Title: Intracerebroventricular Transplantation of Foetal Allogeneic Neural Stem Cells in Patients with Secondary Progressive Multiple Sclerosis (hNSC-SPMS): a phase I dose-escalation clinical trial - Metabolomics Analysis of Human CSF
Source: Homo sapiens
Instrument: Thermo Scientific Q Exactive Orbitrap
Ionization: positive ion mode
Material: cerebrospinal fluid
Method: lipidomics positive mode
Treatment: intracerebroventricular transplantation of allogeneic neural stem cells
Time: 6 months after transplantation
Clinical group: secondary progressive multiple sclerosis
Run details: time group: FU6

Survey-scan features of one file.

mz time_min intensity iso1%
247.0036 0.46 8.3e5 -
262.9814 0.46 3.3e5 -
453.1665 0.48 4.0e7 27
415.2106 0.48 3.3e7 26
437.1926 0.48 3.1e7 26
867.3695 0.48 6.8e6 53
432.2374 0.48 5.6e6 27
851.3957 0.48 2.8e6 53
281.1379 0.48 1.1e6 19
519.1957 0.48 5.3e5 26
397.2004 0.48 3.9e5 25
295.1171 0.48 3.0e5 -
502.3155 0.50 7.0e5 31
344.9840 0.52 5.8e5 8
493.0125 0.52 4.5e5 28
411.0096 0.56 4.6e5 -
339.0537 0.61 6.1e5 21
413.0725 0.65 5.2e5 28
263.0557 0.67 3.4e6 -
285.0377 0.67 5.0e5 -
264.0551 0.67 4.3e5 9
323.0643 0.67 3.4e5 22
265.0527 0.67 3.4e5 -
223.0633 0.75 2.4e7 -
337.0742 0.75 1.7e7 23
297.0820 0.75 9.3e6 -
299.0612 0.75 5.5e6 -
225.0425 0.75 4.8e6 2
224.0623 0.75 3.1e6 8
315.0924 0.75 2.6e6 -
225.0600 0.75 2.5e6 -
341.1080 0.75 2.4e6 20
353.0482 0.75 2.3e6 21
283.1207 0.75 2.3e6 -
281.0504 0.75 2.0e6 -
298.0812 0.75 1.9e6 -
227.0217 0.75 1.6e6 -
248.0584 0.75 1.4e6 -
332.1189 0.75 1.4e6 -
264.0897 0.75 1.4e6 -
299.0784 0.75 1.3e6 11
250.0377 0.75 1.1e6 -
285.1000 0.75 1.1e6 -
322.0771 0.75 1.1e6 20
300.0603 0.75 1.0e6 -
229.0011 0.75 8.6e5 -
301.0578 0.75 6.8e5 -
287.0792 0.75 6.4e5 -
226.0417 0.75 6.3e5 -
252.0170 0.75 5.9e5 -
269.0686 0.75 5.5e5 -
316.0917 0.75 5.4e5 -
267.0894 0.75 5.1e5 -
207.0314 0.75 4.4e5 -
359.0560 0.75 3.7e5 -
317.0891 0.75 3.7e5 13
289.0585 0.75 3.4e5 -
282.0493 0.75 3.3e5 -
283.0301 0.75 3.1e5 -
333.1182 0.75 3.0e5 -
284.1206 0.75 2.9e5 -
415.2106 0.80 4.0e7 27
473.2638 0.80 3.4e7 29
432.2373 0.80 7.3e6 28
460.2685 0.80 2.3e6 27
867.3696 0.80 2.1e6 53
281.1378 0.80 1.3e6 15
851.3957 0.80 1.3e6 52
502.3154 0.80 1.3e6 32
846.4401 0.80 6.1e5 48
397.2004 0.80 4.8e5 23
446.2529 0.80 4.2e5 27
295.1171 0.80 3.6e5 15
519.1962 0.80 3.6e5 29
225.1080 0.88 5.4e5 11
165.0508 0.94 7.9e5 -
399.2502 1.05 4.1e5 21
181.0282 1.12 3.6e5 -
337.0744 1.16 1.1e7 25
353.0484 1.16 1.4e6 22
315.0925 1.18 3.3e6 -
332.1190 1.18 1.8e6 -
316.0919 1.18 6.4e5 -
317.0893 1.18 4.6e5 16
333.1183 1.18 3.6e5 -
397.0828 1.18 3.4e5 -
223.0633 1.20 7.1e7 -
297.0820 1.20 6.7e7 22
389.1110 1.20 4.5e7 32
371.1006 1.20 3.5e7 30
299.0613 1.20 3.5e7 -
411.0929 1.20 2.8e7 33
281.0505 1.20 1.7e7 -
225.0426 1.20 1.6e7 -
341.1081 1.20 1.4e7 21
224.0624 1.20 9.5e6 8
209.1021 1.20 9.4e6 6
355.0693 1.20 8.9e6 25
322.0772 1.20 7.7e6 -
225.0601 1.20 7.2e6 3
300.0607 1.20 7.0e6 -
283.1208 1.20 6.1e6 -
227.0218 1.20 5.5e6 -
427.0670 1.20 5.0e6 31
248.0585 1.20 4.9e6 2
149.0447 1.20 4.8e6 4
301.0579 1.20 4.5e6 -
167.0552 1.20 3.9e6 4
211.0814 1.20 3.6e6 5
190.0712 1.20 3.4e6 6
250.0378 1.20 3.3e6 -
282.0495 1.20 3.1e6 6
264.0898 1.20 3.0e6 4
229.0011 1.20 2.8e6 -
151.0239 1.20 2.7e6 3
191.0915 1.20 2.6e6 7
285.1001 1.20 2.4e6 -
283.0473 1.20 2.3e6 -
226.0417 1.20 2.2e6 7
406.1377 1.20 2.2e6 31
207.0314 1.20 2.0e6 3
192.0504 1.20 1.9e6 3
169.0345 1.20 1.9e6 -
283.0301 1.20 1.8e6 -
287.0793 1.20 1.8e6 -
252.0170 1.20 1.7e6 -
227.0393 1.20 1.5e6 -
251.1489 1.20 1.5e6 -
434.1689 1.20 1.4e6 29
338.1084 1.20 1.4e6 19
269.0687 1.20 1.4e6 -
323.0765 1.20 1.3e6 -
267.0895 1.20 1.1e6 -
324.0737 1.20 1.1e6 20
289.0586 1.20 9.1e5 -
210.1016 1.20 7.6e5 10
193.0709 1.20 7.6e5 -
284.1207 1.20 6.5e5 14
271.0479 1.20 6.4e5 -
302.0567 1.20 6.4e5 -
359.1186 1.20 6.3e5 19
285.1172 1.20 6.2e5 8
266.0690 1.20 6.1e5 -
228.0208 1.20 6.1e5 11
229.0187 1.20 5.9e5 -
249.0571 1.20 5.4e5 9
357.1393 1.20 5.0e5 22
150.0442 1.20 5.0e5 -
213.0606 1.20 4.3e5 -
168.0548 1.20 4.3e5 -
393.1045 1.20 4.2e5 23
230.0003 1.20 4.1e5 -
375.0937 1.20 4.0e5 18
471.1016 1.20 3.9e5 -
251.0366 1.20 3.8e5 -
212.0808 1.20 3.8e5 -
174.0400 1.20 3.7e5 -
191.0706 1.20 3.7e5 -
285.0094 1.20 3.5e5 -
433.0751 1.20 3.5e5 31
179.8777 1.20 3.4e5 -
331.1054 1.20 3.3e5 -
268.9778 1.20 3.3e5 -
286.0990 1.20 3.1e5 -
266.9978 1.20 3.1e5 -
252.0346 1.20 3.0e5 -
415.0866 1.20 3.0e5 -
171.0137 1.20 3.0e5 -
284.0289 1.20 3.0e5 -
420.1532 1.22 5.0e5 31
408.1170 1.24 1.2e6 27
391.0907 1.24 8.9e5 28
359.0279 1.24 3.7e5 -
433.1374 1.24 3.7e5 42
395.2762 1.26 6.3e5 18
184.0817 1.28 1.6e6 -
478.3200 1.31 5.2e5 39
399.2501 1.45 6.1e5 19
325.2345 1.48 6.6e5 19
405.1062 1.50 3.4e5 -
285.2420 1.50 3.1e5 -
371.1006 1.56 1.1e8 34
297.0820 1.56 1.1e8 23
223.0633 1.56 9.8e7 2
463.1297 1.56 9.5e7 42
445.1193 1.56 5.6e7 38
281.0505 1.56 2.9e7 -
480.1564 1.56 2.5e7 41
355.0693 1.56 2.2e7 27
485.1118 1.56 2.1e7 41
224.0623 1.56 1.2e7 8
322.0772 1.56 1.1e7 -
149.0447 1.56 8.6e6 4
301.0579 1.56 6.7e6 -
429.0881 1.56 6.6e6 38
190.0712 1.56 5.4e6 6
501.0857 1.56 4.4e6 41
283.0473 1.56 3.3e6 -
264.0898 1.56 2.9e6 -
283.0301 1.56 2.9e6 -
